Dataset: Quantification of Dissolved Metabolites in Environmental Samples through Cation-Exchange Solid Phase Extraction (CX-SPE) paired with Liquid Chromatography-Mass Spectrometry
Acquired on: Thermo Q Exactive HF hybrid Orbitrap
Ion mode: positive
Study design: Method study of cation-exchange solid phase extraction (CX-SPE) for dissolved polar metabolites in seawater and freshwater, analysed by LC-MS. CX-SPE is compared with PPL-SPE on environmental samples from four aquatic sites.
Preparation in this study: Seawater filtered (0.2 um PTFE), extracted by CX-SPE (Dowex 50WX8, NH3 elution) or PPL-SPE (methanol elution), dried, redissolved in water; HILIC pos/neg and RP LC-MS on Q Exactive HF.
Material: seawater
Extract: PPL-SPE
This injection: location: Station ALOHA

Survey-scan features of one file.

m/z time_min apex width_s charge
318.300 6.62 1.8e4 7 -
280.121 6.64 2.7e4 183 -
391.190 6.64 2.6e4 107 -
178.986 6.64 2.5e4 12 -
335.159 6.64 2.2e4 33 -
91.042 6.64 2.2e4 8 -
613.245 6.64 2.2e4 17 -
222.149 6.64 1.9e4 15 -
453.190 6.64 1.8e4 19 -
663.454 6.64 1.8e4 16 -
82.049 6.64 1.7e4 10 -
354.051 6.64 1.7e4 13 -
156.102 6.66 3.4e4 44 -
388.197 6.66 2.5e4 20 -
135.044 6.66 2.4e4 16 -
464.993 6.66 2.2e4 20 -
216.066 6.66 1.9e4 8 -
347.182 6.66 1.7e4 11 -
336.326 6.67 4.6e4 178 -
193.002 6.67 3.3e4 362 -
237.123 6.67 2.4e4 17 -
418.291 6.67 2.3e4 17 -
261.160 6.67 1.9e4 12 -
144.928 6.67 1.9e4 7 -
318.155 6.67 1.7e4 4 -
226.053 6.69 2.5e4 38 -
250.107 6.69 2.0e4 41 -
224.100 6.70 3.3e4 190 -
158.081 6.70 3.0e4 160 -
374.237 6.70 2.7e4 30 -
258.243 6.70 1.7e4 9 -
129.102 6.72 1.7e5 4 -
167.093 6.72 1.7e5 4 -
150.103 6.72 1.7e5 4 -
117.066 6.72 1.6e5 4 -
89.072 6.72 1.6e5 4 -
152.082 6.72 1.5e5 4 -
114.067 6.72 1.5e5 5 -
175.098 6.72 1.5e5 4 -
142.098 6.72 1.5e5 4 -
